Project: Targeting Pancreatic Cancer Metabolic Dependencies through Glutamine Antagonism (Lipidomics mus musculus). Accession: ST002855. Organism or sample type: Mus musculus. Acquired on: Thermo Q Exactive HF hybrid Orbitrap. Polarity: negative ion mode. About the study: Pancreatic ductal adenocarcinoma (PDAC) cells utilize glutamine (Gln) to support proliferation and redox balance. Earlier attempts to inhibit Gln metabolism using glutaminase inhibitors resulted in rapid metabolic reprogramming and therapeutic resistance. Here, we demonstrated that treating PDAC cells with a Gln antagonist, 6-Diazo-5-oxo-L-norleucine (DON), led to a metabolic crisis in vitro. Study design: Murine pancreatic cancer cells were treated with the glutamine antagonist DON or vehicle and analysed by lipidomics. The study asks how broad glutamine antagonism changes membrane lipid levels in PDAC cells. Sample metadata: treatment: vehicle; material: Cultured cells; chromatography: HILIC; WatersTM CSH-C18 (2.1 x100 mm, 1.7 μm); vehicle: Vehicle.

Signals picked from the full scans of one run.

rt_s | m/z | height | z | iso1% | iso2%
683 | 832.496 | 7.5e3 | - | - | -
683 | 465.333 | 7.4e3 | - | - | -
683 | 877.501 | 6.6e3 | - | - | -
683 | 905.600 | 6.6e3 | - | - | -
683 | 685.481 | 6.5e3 | - | - | -
684 | 1464.149 | 4.7e4 | 1 | 88 | 31
684 | 979.560 | 3.9e4 | 1 | 50 | 16
684 | 761.956 | 3.5e4 | 1 | 47 | -
684 | 919.572 | 3.3e4 | 1 | 46 | -
684 | 508.350 | 2.7e4 | - | - | -
684 | 761.212 | 2.7e4 | - | - | -
684 | 587.508 | 2.6e4 | 1 | 30 | -
684 | 805.525 | 2.4e4 | 1 | 50 | 28
684 | 928.565 | 2.2e4 | - | - | -
684 | 1546.153 | 1.9e4 | 1 | 70 | -
684 | 1532.135 | 1.9e4 | 1 | 102 | -
684 | 631.471 | 1.8e4 | - | - | -
684 | 615.539 | 1.7e4 | - | - | -
684 | 849.551 | 1.6e4 | - | - | -
684 | 1075.579 | 1.5e4 | 1 | 59 | -
684 | 393.295 | 1.3e4 | - | - | -
684 | 1451.137 | 1.3e4 | - | - | -
684 | 777.577 | 1.2e4 | - | - | -
684 | 1047.548 | 1.1e4 | - | - | -
684 | 739.444 | 1.0e4 | - | - | -
684 | 997.555 | 1.0e4 | - | - | -
684 | 819.497 | 1.0e4 | - | - | -
684 | 783.564 | 9.4e3 | - | - | -
684 | 884.501 | 9.2e3 | - | - | -
684 | 985.517 | 8.8e3 | 1 | 85 | -
684 | 1069.562 | 8.2e3 | - | - | -
684 | 883.543 | 8.1e3 | - | - | -
684 | 616.471 | 7.8e3 | - | - | -
684 | 985.833 | 7.6e3 | - | - | -
684 | 521.370 | 7.3e3 | - | - | -
684 | 979.750 | 7.0e3 | - | - | -
684 | 927.570 | 6.9e3 | - | - | -
684 | 1037.518 | 6.6e3 | - | - | -
684 | 372.065 | 6.5e3 | - | - | -
686 | 815.553 | 5.3e4 | 1 | 37 | -
686 | 835.535 | 2.2e4 | - | - | -
686 | 832.545 | 2.1e4 | 1 | 57 | -
686 | 987.559 | 1.8e4 | 1 | 50 | -
686 | 795.496 | 1.8e4 | 1 | 39 | -
686 | 905.556 | 1.4e4 | 1 | 66 | -
686 | 965.546 | 1.4e4 | 1 | 43 | -
686 | 738.509 | 1.2e4 | - | - | -
686 | 616.542 | 1.1e4 | - | - | -
686 | 1078.548 | 9.8e3 | - | - | -
686 | 879.469 | 9.3e3 | 1 | 85 | -
686 | 828.577 | 8.8e3 | - | - | -
686 | 889.499 | 7.3e3 | - | - | -
686 | 378.154 | 6.5e3 | - | - | -
687 | 553.875 | 3.5e4 | - | - | -
687 | 651.913 | 1.6e4 | - | - | -
687 | 432.954 | 1.0e4 | - | - | -
687 | 892.599 | 9.7e3 | - | - | -
688 | 419.320 | 3.2e4 | - | - | -
688 | 447.064 | 8.4e3 | 1 | 39 | -
689 | 449.313 | 5.0e4 | 1 | 28 | -
689 | 943.554 | 2.6e4 | 1 | 55 | 17
689 | 876.579 | 8.9e3 | - | - | -
691 | 358.151 | 3.1e4 | - | - | -
691 | 782.496 | 1.9e4 | 1 | 40 | -
691 | 417.322 | 1.6e4 | - | - | -
691 | 403.307 | 1.4e4 | - | - | -
691 | 864.559 | 1.3e4 | - | - | -
691 | 700.494 | 1.2e4 | 1 | 44 | -
691 | 695.313 | 9.4e3 | - | - | -
691 | 919.511 | 8.9e3 | - | - | -
691 | 1025.557 | 8.6e3 | - | - | -
691 | 521.276 | 7.2e3 | - | - | -
691 | 357.283 | 6.8e3 | - | - | -
691 | 494.970 | 6.4e3 | - | - | -
692 | 445.354 | 2.6e4 | 1 | 24 | -
692 | 394.148 | 2.2e4 | - | - | -
692 | 366.994 | 2.0e4 | - | - | -
692 | 445.222 | 1.7e4 | - | - | -
692 | 434.981 | 1.5e4 | - | - | -
692 | 855.538 | 1.3e4 | - | - | -
692 | 364.951 | 1.2e4 | - | - | -
692 | 350.936 | 1.1e4 | - | - | -
692 | 561.304 | 1.0e4 | - | - | -
692 | 523.001 | 9.5e3 | - | - | -
692 | 421.299 | 8.5e3 | - | - | -
692 | 864.500 | 8.3e3 | - | - | -
692 | 463.013 | 8.2e3 | - | - | -
692 | 529.278 | 7.8e3 | - | - | -
692 | 808.489 | 7.5e3 | - | - | -
692 | 720.498 | 7.2e3 | - | - | -
692 | 479.265 | 7.2e3 | - | - | -
692 | 360.188 | 6.9e3 | - | - | -
692 | 619.462 | 6.6e3 | - | - | -
692 | 920.633 | 6.6e3 | - | - | -
693 | 767.520 | 5.1e4 | 1 | 44 | 11
693 | 352.213 | 3.9e4 | 1 | 31 | -
693 | 928.552 | 3.4e4 | 1 | 33 | -
693 | 373.011 | 3.0e4 | 1 | 15 | -
693 | 822.504 | 3.0e4 | 1 | 42 | 28
693 | 369.241 | 2.7e4 | 1 | 24 | -
693 | 802.492 | 2.5e4 | 1 | 36 | -
693 | 849.524 | 2.2e4 | 1 | 34 | -
693 | 472.240 | 2.1e4 | - | - | -
693 | 409.245 | 1.8e4 | - | - | -
693 | 641.446 | 1.7e4 | 1 | 39 | -
693 | 672.416 | 1.6e4 | 1 | 47 | -
693 | 494.222 | 1.5e4 | 1 | 45 | -
693 | 455.014 | 1.5e4 | - | - | -
693 | 455.251 | 1.4e4 | - | - | -
693 | 982.525 | 1.4e4 | 1 | 38 | -
693 | 469.266 | 1.1e4 | - | - | -
693 | 368.248 | 1.1e4 | - | - | -
693 | 577.415 | 1.0e4 | 1 | 44 | -
693 | 907.483 | 1.0e4 | - | - | -
693 | 393.294 | 9.9e3 | - | - | -
693 | 825.479 | 9.7e3 | 1 | 69 | -
693 | 906.478 | 9.7e3 | - | - | -
693 | 612.395 | 9.5e3 | 1 | 52 | -
693 | 516.984 | 9.5e3 | - | - | -
693 | 931.528 | 9.4e3 | - | - | -
693 | 493.356 | 9.3e3 | - | - | -
693 | 922.536 | 8.8e3 | - | - | -
693 | 351.181 | 8.5e3 | - | - | -
693 | 447.219 | 7.8e3 | - | - | -
693 | 370.170 | 7.6e3 | - | - | -
693 | 917.512 | 7.0e3 | - | - | -
693 | 405.304 | 6.4e3 | - | - | -
693 | 421.330 | 6.4e3 | - | - | -
695 | 914.537 | 4.4e4 | 1 | 52 | 12
695 | 996.540 | 1.9e4 | 1 | 41 | -
695 | 900.521 | 1.7e4 | 1 | 61 | -
695 | 690.509 | 1.6e4 | 1 | 44 | -
695 | 681.487 | 1.6e4 | 1 | 47 | -
695 | 818.517 | 1.5e4 | 1 | 46 | -
695 | 387.026 | 1.3e4 | - | - | -
695 | 797.535 | 1.0e4 | 1 | 60 | -
695 | 508.985 | 8.9e3 | - | - | -
695 | 1010.561 | 8.8e3 | - | - | -
695 | 371.066 | 8.5e3 | - | - | -
695 | 890.493 | 7.8e3 | 1 | 80 | -
695 | 432.939 | 7.1e3 | - | - | -
695 | 1064.527 | 6.9e3 | - | - | -
695 | 772.551 | 6.8e3 | - | - | -
695 | 798.460 | 6.4e3 | - | - | -
696 | 448.997 | 1.5e4 | - | - | -
696 | 420.324 | 7.4e3 | - | - | -
697 | 890.594 | 4.4e4 | 1 | 63 | -
697 | 955.554 | 1.4e4 | 1 | 64 | -
697 | 352.978 | 1.2e4 | - | - | -
698 | 866.593 | 7.4e3 | 1 | 53 | -
698 | 856.542 | 6.6e3 | - | - | -
701 | 845.556 | 4.5e4 | 1 | 50 | 13
701 | 840.578 | 3.7e4 | 1 | 50 | 17
701 | 696.499 | 2.7e4 | 1 | 43 | 8
701 | 895.573 | 1.2e4 | 1 | 59 | -
701 | 750.509 | 6.8e3 | - | - | -
701 | 657.488 | 6.6e3 | - | - | -
704 | 646.483 | 9.7e3 | 1 | 37 | -
705 | 864.642 | 1.4e4 | 1 | 38 | -
705 | 878.658 | 1.2e4 | 1 | 50 | -
705 | 772.611 | 7.6e3 | - | - | -
705 | 799.630 | 7.2e3 | - | - | -
706 | 782.640 | 2.1e4 | 1 | 48 | 15
706 | 795.648 | 6.8e3 | - | - | -
708 | 707.503 | 1.4e4 | - | - | -
709 | 786.531 | 6.5e4 | 1 | 44 | 12
709 | 808.512 | 1.1e4 | 1 | 48 | -
710 | 897.588 | 2.2e4 | 1 | 63 | 22
712 | 736.551 | 4.1e4 | 1 | 45 | 14
712 | 734.536 | 1.2e4 | 1 | 41 | -
712 | 943.555 | 8.8e3 | - | - | -
714 | 824.582 | 5.4e4 | 1 | 58 | 13
714 | 787.598 | 2.6e4 | 1 | 51 | -
714 | 659.514 | 1.6e4 | - | - | -
714 | 672.499 | 1.3e4 | 1 | 49 | -
714 | 899.567 | 1.1e4 | 1 | 50 | -
714 | 953.575 | 1.1e4 | - | - | -
714 | 790.174 | 1.1e4 | 1 | 77 | -
714 | 810.566 | 8.6e3 | 1 | 75 | -
714 | 1014.495 | 7.3e3 | - | - | -
715 | 954.567 | 5.6e4 | 1 | 52 | -
715 | 916.508 | 1.9e4 | - | - | -
715 | 812.546 | 1.2e4 | 1 | 45 | -
715 | 1030.554 | 8.0e3 | 1 | 58 | -
715 | 1068.783 | 6.6e3 | - | - | -
715 | 826.473 | 6.5e3 | - | - | -
717 | 875.539 | 4.2e4 | 1 | 60 | 14
717 | 1022.555 | 3.4e4 | 1 | 50 | 21
717 | 1008.539 | 2.8e4 | 1 | 64 | 18
717 | 790.165 | 1.8e4 | 1 | 49 | -
717 | 957.544 | 1.7e4 | 1 | 60 | -
717 | 932.493 | 1.6e4 | 1 | 95 | 38
717 | 1522.106 | 1.5e4 | 1 | 80 | 36
717 | 1036.571 | 1.3e4 | 1 | 70 | -
717 | 1104.558 | 9.6e3 | 1 | 70 | -
717 | 1012.525 | 7.5e3 | - | - | -
717 | 935.468 | 7.4e3 | 1 | 66 | -
717 | 918.477 | 7.0e3 | 1 | 64 | -
717 | 888.538 | 6.8e3 | - | - | -
717 | 1000.480 | 6.5e3 | 1 | 96 | -
717 | 806.556 | 6.5e3 | - | - | -
718 | 828.507 | 5.9e4 | 1 | 43 | 8
718 | 716.524 | 5.1e4 | 1 | 41 | 14
718 | 926.537 | 5.0e4 | 1 | 59 | 13
718 | 844.533 | 4.4e4 | 1 | 57 | -
718 | 834.505 | 2.1e4 | 1 | 41 | 27
718 | 930.522 | 1.8e4 | 1 | 58 | 34
718 | 948.550 | 1.8e4 | 1 | 44 | -
718 | 790.958 | 1.7e4 | 1 | 41 | -
718 | 943.527 | 1.6e4 | 1 | 49 | -
718 | 874.544 | 1.5e4 | - | - | -
718 | 440.284 | 1.4e4 | - | - | -
718 | 789.561 | 1.2e4 | - | - | -
718 | 1025.530 | 1.2e4 | 1 | 55 | -
718 | 934.535 | 1.2e4 | 1 | 51 | -
718 | 878.514 | 1.1e4 | 1 | 35 | -
718 | 994.523 | 1.1e4 | 1 | 40 | -
718 | 913.485 | 1.1e4 | 1 | 63 | -
718 | 998.511 | 9.9e3 | 1 | 60 | 38
718 | 1076.526 | 9.8e3 | 1 | 47 | -
718 | 1098.540 | 9.7e3 | 1 | 39 | -
718 | 912.520 | 8.6e3 | 1 | 44 | -
718 | 918.505 | 8.6e3 | - | - | -
718 | 421.299 | 7.8e3 | - | - | -
718 | 658.400 | 7.4e3 | - | - | -
718 | 660.518 | 6.5e3 | - | - | -
719 | 848.520 | 4.9e4 | 1 | 44 | 30
719 | 722.514 | 2.1e4 | 1 | 58 | -
719 | 851.494 | 1.9e4 | 1 | 57 | -
719 | 850.490 | 1.4e4 | - | - | -
719 | 861.524 | 1.2e4 | 1 | 50 | -
719 | 1016.538 | 1.2e4 | 1 | 55 | -
719 | 727.454 | 1.0e4 | 1 | 42 | -
719 | 824.476 | 9.5e3 | 1 | 62 | -
719 | 1039.547 | 9.3e3 | - | - | -
719 | 946.477 | 8.5e3 | - | - | -
719 | 910.514 | 8.4e3 | - | - | -
719 | 1107.533 | 7.9e3 | - | - | -
719 | 1002.521 | 6.6e3 | - | - | -
719 | 909.452 | 6.6e3 | - | - | -
719 | 1011.514 | 6.5e3 | - | - | -
720 | 1090.542 | 1.4e4 | 1 | 46 | -
720 | 886.467 | 9.8e3 | - | - | -
720 | 828.577 | 9.4e3 | 1 | 69 | -
720 | 917.511 | 8.7e3 | - | - | -
720 | 986.781 | 7.4e3 | 1 | 61 | -
723 | 738.509 | 1.2e4 | 1 | 50 | -
724 | 774.567 | 6.6e4 | 1 | 47 | 9
724 | 762.509 | 4.8e4 | 1 | 56 | 11
724 | 760.551 | 1.0e4 | 1 | 55 | -
726 | 773.535 | 1.5e4 | - | - | -
728 | 850.598 | 3.7e4 | 1 | 64 | 21
728 | 911.567 | 2.5e4 | 1 | 59 | -
728 | 1051.574 | 1.0e4 | 1 | 71 | -
728 | 748.530 | 7.2e3 | - | - | -
728 | 972.544 | 7.2e3 | 1 | 45 | -
730 | 568.495 | 6.1e4 | 1 | 35 | 8
730 | 969.570 | 4.0e4 | 1 | 50 | 15
730 | 554.479 | 3.4e4 | 1 | 42 | -
730 | 775.550 | 2.5e4 | - | - | -
730 | 508.474 | 1.6e4 | 1 | 25 | -
730 | 931.554 | 9.3e3 | 1 | 53 | -
730 | 945.525 | 8.3e3 | 1 | 67 | 50
730 | 668.457 | 7.1e3 | 1 | 61 | -
730 | 1037.558 | 7.0e3 | - | - | -
730 | 843.553 | 6.4e3 | - | - | -
731 | 826.562 | 2.7e4 | 1 | 55 | -
731 | 922.581 | 1.4e4 | 1 | 68 | -
731 | 908.565 | 1.3e4 | 1 | 70 | -
731 | 592.507 | 7.2e3 | - | - | -
731 | 657.487 | 6.4e3 | - | - | -
732 | 744.520 | 2.0e4 | 1 | 52 | -
732 | 990.568 | 6.8e3 | - | - | -
736 | 802.503 | 1.3e4 | 1 | 44 | -
736 | 351.145 | 7.1e3 | - | - | -
737 | 762.566 | 6.4e4 | 1 | 42 | 12
737 | 875.567 | 2.7e4 | 1 | 51 | -
737 | 801.566 | 2.0e4 | - | - | -
737 | 800.582 | 1.4e4 | 1 | 63 | -
737 | 959.513 | 1.4e4 | 1 | 37 | -
737 | 1062.587 | 1.1e4 | 1 | 50 | -
737 | 816.999 | 1.0e4 | 1 | 51 | -
737 | 1024.526 | 1.0e4 | - | - | -
737 | 969.543 | 9.6e3 | 1 | 65 | -
737 | 810.588 | 9.3e3 | - | - | -
737 | 850.491 | 9.0e3 | - | - | -
737 | 1051.546 | 7.0e3 | 1 | 68 | -
739 | 874.536 | 4.2e4 | - | - | -
739 | 952.552 | 3.8e4 | 1 | 59 | -
739 | 901.555 | 3.7e4 | 1 | 40 | 33
739 | 742.540 | 3.6e4 | 1 | 47 | 10
739 | 870.549 | 3.2e4 | 1 | 43 | -
739 | 1034.555 | 1.9e4 | 1 | 72 | -
739 | 942.524 | 1.6e4 | - | - | -
739 | 900.560 | 1.2e4 | - | - | -
739 | 887.540 | 1.1e4 | 1 | 64 | -
739 | 1574.136 | 1.1e4 | 1 | 77 | -
739 | 1116.558 | 1.1e4 | 1 | 64 | -
739 | 1042.554 | 7.3e3 | 1 | 67 | -
739 | 1102.542 | 6.5e3 | - | - | -
740 | 980.583 | 5.5e4 | 1 | 41 | 14
740 | 854.523 | 4.5e4 | 1 | 46 | 12
740 | 647.466 | 2.7e4 | 1 | 48 | -
740 | 1048.571 | 2.6e4 | 1 | 63 | 24
740 | 794.530 | 2.4e4 | 1 | 55 | -
740 | 876.535 | 1.8e4 | 1 | 37 | -
740 | 956.539 | 1.7e4 | - | - | -
740 | 974.567 | 1.6e4 | 1 | 58 | -
740 | 983.559 | 1.5e4 | 1 | 52 | 34
740 | 816.158 | 1.5e4 | 1 | 41 | -
740 | 876.506 | 1.4e4 | - | - | -
740 | 860.520 | 1.3e4 | 1 | 69 | 29
740 | 808.511 | 1.2e4 | 1 | 68 | -
740 | 815.577 | 1.1e4 | - | - | -
740 | 960.550 | 8.7e3 | 1 | 51 | -
740 | 1056.570 | 8.3e3 | 1 | 57 | -
740 | 421.299 | 8.0e3 | - | - | -
740 | 869.603 | 7.8e3 | - | - | -
740 | 493.356 | 7.1e3 | - | - | -
740 | 1130.574 | 6.6e3 | 1 | 110 | -
740 | 944.523 | 6.5e3 | - | - | -
741 | 877.510 | 1.7e4 | 1 | 77 | 27
741 | 958.509 | 1.2e4 | - | - | -
741 | 798.567 | 1.1e4 | - | - | -
741 | 1020.540 | 8.8e3 | - | - | -
741 | 1065.560 | 7.0e3 | - | - | -
742 | 943.555 | 1.1e4 | 1 | 52 | -
742 | 662.477 | 8.6e3 | - | - | -
745 | 734.514 | 1.1e4 | 1 | 43 | -
745 | 870.528 | 8.8e3 | 1 | 53 | -
746 | 812.581 | 1.2e4 | 1 | 37 | -
749 | 738.509 | 2.6e4 | 1 | 42 | 11
749 | 670.483 | 6.8e3 | 1 | 52 | -
750 | 812.546 | 6.1e4 | 1 | 45 | 14
750 | 852.577 | 2.5e4 | 1 | 51 | -
750 | 929.576 | 1.4e4 | - | - | -
750 | 948.596 | 1.2e4 | 1 | 49 | -
750 | 934.581 | 1.2e4 | 1 | 53 | -
750 | 836.547 | 9.6e3 | 1 | 60 | -
750 | 834.528 | 9.1e3 | 1 | 52 | -
750 | 842.549 | 8.1e3 | - | - | -
751 | 553.875 | 3.6e4 | - | - | -
751 | 796.512 | 1.3e4 | - | - | -
751 | 539.860 | 8.6e3 | - | - | -
751 | 655.944 | 8.3e3 | - | - | -
751 | 553.912 | 7.0e3 | - | - | -
751 | 869.568 | 6.8e3 | - | - | -
751 | 598.894 | 6.5e3 | - | - | -
753 | 788.582 | 2.0e4 | 1 | 56 | -
754 | 953.577 | 1.3e4 | - | - | -
754 | 698.514 | 8.5e3 | - | - | -
754 | 775.598 | 7.3e3 | 1 | 65 | -
755 | 746.514 | 2.4e4 | 1 | 48 | 11
755 | 906.534 | 1.1e4 | - | - | -
755 | 775.551 | 9.6e3 | - | - | -
755 | 797.514 | 8.6e3 | 1 | 29 | -
757 | 766.572 | 6.0e4 | 1 | 45 | 12
757 | 913.588 | 5.6e4 | 1 | 58 | 13
757 | 739.554 | 5.4e4 | 1 | 46 | 32
757 | 778.562 | 3.7e4 | 1 | 54 | -
757 | 689.561 | 3.6e4 | 1 | 48 | -
757 | 927.605 | 3.4e4 | 1 | 52 | 16
757 | 801.545 | 2.9e4 | - | - | -
757 | 995.592 | 1.8e4 | 1 | 64 | -
757 | 824.531 | 1.6e4 | 1 | 37 | -
757 | 800.546 | 1.5e4 | - | - | -
757 | 905.530 | 1.2e4 | - | - | -
757 | 1009.608 | 1.1e4 | 1 | 37 | -
757 | 834.563 | 1.0e4 | - | - | -
757 | 971.548 | 9.4e3 | - | - | -
757 | 807.541 | 8.3e3 | - | - | -
757 | 1063.580 | 7.7e3 | - | - | -
757 | 763.969 | 7.0e3 | 1 | 53 | -
757 | 989.575 | 6.4e3 | - | - | -
758 | 534.489 | 3.2e4 | 1 | 37 | -
758 | 821.557 | 3.0e4 | 1 | 48 | 29
758 | 618.522 | 2.2e4 | 1 | 33 | -
758 | 899.570 | 2.0e4 | - | - | -
758 | 694.473 | 1.5e4 | 1 | 47 | -
758 | 930.580 | 1.5e4 | 1 | 40 | -
758 | 823.527 | 1.5e4 | - | - | -
758 | 903.560 | 1.2e4 | 1 | 52 | -
758 | 889.545 | 1.2e4 | 1 | 42 | -
758 | 610.506 | 1.1e4 | - | - | -
758 | 916.565 | 1.1e4 | - | - | -
758 | 921.588 | 1.0e4 | - | - | -
758 | 626.500 | 9.9e3 | - | - | -
758 | 763.981 | 7.4e3 | 1 | 50 | -
758 | 1012.584 | 7.4e3 | - | - | -
758 | 998.568 | 7.1e3 | - | - | -
759 | 892.609 | 3.6e4 | 1 | 69 | 19
759 | 897.588 | 2.4e4 | - | - | -
759 | 981.577 | 1.3e4 | 1 | 72 | -
759 | 531.000 | 7.0e3 | - | - | -
759 | 700.491 | 6.7e3 | - | - | -
760 | 782.591 | 1.3e4 | 1 | 31 | -
760 | 838.598 | 9.8e3 | 1 | 56 | -
760 | 908.571 | 9.2e3 | - | - | -
762 | 744.565 | 5.5e4 | 1 | 46 | 14
762 | 698.559 | 4.1e4 | 1 | 52 | 11
